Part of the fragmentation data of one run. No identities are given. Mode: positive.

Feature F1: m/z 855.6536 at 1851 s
788.117,100;
837.584,89;
499.370,79;
810.698,69;
652.307,63;
819.585,56;
838.440,55;
366.000,50;
754.407,49;
655.313,39;
473.407,39;
796.469,35;
465.201,32;
509.933,32

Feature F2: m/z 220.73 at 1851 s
203.068,100;
204.106,64;
202.110,62;
177.025,42;
178.113,39;
179.133,35;
163.935,22;
162.143,20;
193.040,20;
150.104,19;
176.106,16;
192.172,15;
205.104,15;
163.145,15

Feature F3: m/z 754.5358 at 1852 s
695.366,100;
571.543,14;
736.110,4;
707.889,4;
549.422,3

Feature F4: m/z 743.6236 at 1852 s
725.303,100;
726.406,33;
683.436,26;
509.117,24;
398.136,22;
707.490,19;
571.370,19;
535.720,18;
560.281,18;
383.327,17;
701.384,16;
607.224,15;
569.474,12;
669.031,12

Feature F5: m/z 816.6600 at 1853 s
758.362,100;
798.048,56;
512.342,23;
757.429,23;
754.027,18;
780.256,17;
751.914,16;
772.539,15;
807.545,15;
654.148,14;
550.494,14;
564.219,13;
404.415,13;
387.213,12

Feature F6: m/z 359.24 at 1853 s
341.220,100;
342.138,65;
314.045,37;
331.126,30;
313.198,29;
315.213,26;
340.122,26;
301.082,22;
300.125,22;
317.927,21;
332.076,20;
317.144,19;
316.259,16;
299.259,15

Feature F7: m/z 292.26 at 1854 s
219.173,100;
274.145,20;
275.197,14;
264.107,6;
232.155,6;
247.105,5;
248.157,4;
246.123,4;
233.094,4;
220.074,4;
206.845,3;
251.123,3;
265.082,3

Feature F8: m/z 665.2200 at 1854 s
608.402,100;
646.281,75;
647.399,54;
591.237,29;
471.363,27;
509.213,27;
621.413,25;
547.264,25;
569.944,22;
636.423,21;
623.174,20;
580.257,20;
519.329,20;
537.170,19

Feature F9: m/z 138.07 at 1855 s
109.985,100;
120.893,94;
95.926,57;
111.086,48;
94.877,28;
120.049,23;
55.911,13;
108.961,7;
93.946,7;
83.865,7;
122.882,6

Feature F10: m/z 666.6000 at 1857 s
648.299,100;
638.862,59;
607.362,58;
536.188,49;
322.115,49;
431.307,38;
349.310,32;
602.547,29;
621.460,28;
637.167,27;
512.340,27;
623.191,27;
240.174,26;
507.521,26

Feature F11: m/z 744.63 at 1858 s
726.344,100;
727.110,26;
424.437,26;
730.402,20;
472.501,20;
382.967,18;
465.165,17;
525.416,17;
590.723,15;
676.795,15;
706.172,14;
392.260,13;
381.161,12;
685.156,12

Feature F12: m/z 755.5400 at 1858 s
696.478,100;
695.393,83;
572.457,36;
492.390,26;
627.357,20;
727.503,11;
709.241,11;
361.017,9;
737.301,9;
402.056,9;
711.832,9;
483.095,9;
700.321,9;
683.734,8

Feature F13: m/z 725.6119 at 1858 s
432.142,100;
431.148,63;
708.208,53;
681.761,46;
684.527,34;
706.997,29;
683.308,26;
444.975,24;
682.522,23;
457.539,20;
709.107,19;
680.980,19;
449.125,19;
680.403,18

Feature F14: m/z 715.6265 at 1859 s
697.227,100;
671.422,56;
656.696,54;
420.198,42;
589.894,37;
646.989,33;
587.586,31;
569.357,28;
417.069,23;
450.294,20;
457.133,18;
493.296,18;
679.789,18;
375.274,17

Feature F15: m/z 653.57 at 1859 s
635.388,100;
585.306,82;
636.234,77;
608.731,46;
590.339,46;
594.442,42;
610.531,42;
369.358,40;
595.458,34;
449.257,32;
607.531,31;
467.182,29;
534.391,28;
359.000,28

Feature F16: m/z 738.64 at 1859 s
721.515,100;
720.585,88;
573.241,55;
693.007,52;
679.299,45;
702.201,44;
588.110,42;
620.000,36;
655.297,23;
603.574,22;
595.367,22;
265.181,19;
380.997,19;
491.068,19

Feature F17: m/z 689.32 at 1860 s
671.325,100;
372.373,77;
670.174,76;
671.848,62;
280.144,52;
651.362,45;
560.482,40;
642.602,37;
474.501,37;
590.328,36;
304.253,34;
211.073,33;
342.904,32;
355.327,32

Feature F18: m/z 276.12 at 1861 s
258.161,100;
230.203,30;
259.162,26;
231.991,25;
216.200,20;
248.026,20;
231.094,18;
217.996,17;
217.105,16;
247.135,14;
234.075,13;
202.168,11;
190.123,11;
206.109,11

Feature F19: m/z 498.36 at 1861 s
438.371,100;
480.320,76;
454.098,29;
481.142,25;
455.222,14;
439.984,14;
452.206,11;
430.149,11;
471.191,11;
461.916,10;
439.128,9;
210.230,8;
413.438,6;
470.252,6

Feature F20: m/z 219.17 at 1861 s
203.066,100;
202.042,16;
201.059,15;
177.140,10;
178.063,8;
191.188,8;
189.230,6;
161.065,6;
175.143,5;
174.110,4;
203.921,4;
148.090,3

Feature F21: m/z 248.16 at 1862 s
230.096,100;
206.016,33;
231.153,28;
220.186,21;
189.161,19;
205.153,17;
190.158,14;
207.165,13;
201.949,13;
178.198,12;
188.048,12;
204.148,11;
124.034,11;
164.089,10

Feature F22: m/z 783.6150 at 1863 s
765.492,100;
646.932,44;
715.907,40;
501.402,39;
723.533,27;
715.255,27;
581.502,26;
402.221,25;
656.698,24;
333.203,22;
741.569,22;
764.878,21;
569.164,20;
745.075,19

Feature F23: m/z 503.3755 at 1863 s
487.235,100;
485.155,45;
486.323,29;
459.279,24;
192.923,21;
206.914,20;
435.332,20;
457.124,16;
444.280,15;
431.317,15;
444.899,13;
461.357,12;
357.244,12;
442.298,11

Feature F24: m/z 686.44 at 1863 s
668.197,100;
640.213,74;
649.858,71;
536.335,52;
643.474,43;
602.106,42;
601.253,40;
526.158,36;
669.088,35;
313.184,34;
503.338,32;
561.117,31;
598.182,30;
515.958,28

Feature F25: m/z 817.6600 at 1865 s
799.405,100;
775.376,82;
759.409,69;
337.113,64;
727.606,56;
773.436,55;
581.166,50;
381.310,43;
645.802,42;
764.389,38;
543.471,37;
801.727,35;
486.415,33;
580.040,33

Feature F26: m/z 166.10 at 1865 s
123.931,100;
124.926,91;
148.998,54;
147.997,32;
138.061,23;
80.931,13;
146.057,6;
123.164,6;
138.954,5;
84.082,4;
121.005,3;
81.897,3

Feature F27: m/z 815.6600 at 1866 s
757.361,100;
505.040,17;
725.565,16;
773.063,11;
678.971,11;
755.639,10;
413.065,9;
773.587,8;
455.692,7;
517.226,6;
402.003,6;
746.844,5;
797.618,5;
562.048,5

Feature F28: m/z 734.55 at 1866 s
688.521,100;
698.349,67;
699.035,63;
734.542,50;
692.117,44;
433.097,40;
706.814,39;
519.792,38;
573.736,31;
430.080,29;
544.316,27;
415.290,27;
306.994,27;
634.221,26

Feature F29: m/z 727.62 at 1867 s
680.859,100;
431.972,99;
433.121,91;
691.312,88;
347.150,81;
590.916,75;
710.208,70;
669.482,65;
521.109,60;
263.117,53;
375.161,44;
455.167,41;
318.232,39;
345.062,33

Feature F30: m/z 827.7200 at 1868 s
809.532,100;
751.329,35;
573.510,34;
571.433,33;
804.569,30;
505.226,25;
515.389,23;
366.330,22;
699.402,22;
639.542,20;
474.377,20;
769.056,19;
752.292,19;
418.257,19

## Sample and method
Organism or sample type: Spheciospongia vesparium
Mass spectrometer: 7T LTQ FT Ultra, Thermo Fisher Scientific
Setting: near-shore hard bottom reef
Material: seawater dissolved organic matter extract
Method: reverse phase LC, positive ESI, FT-ICR
Treatment: exhalent seawater
Study: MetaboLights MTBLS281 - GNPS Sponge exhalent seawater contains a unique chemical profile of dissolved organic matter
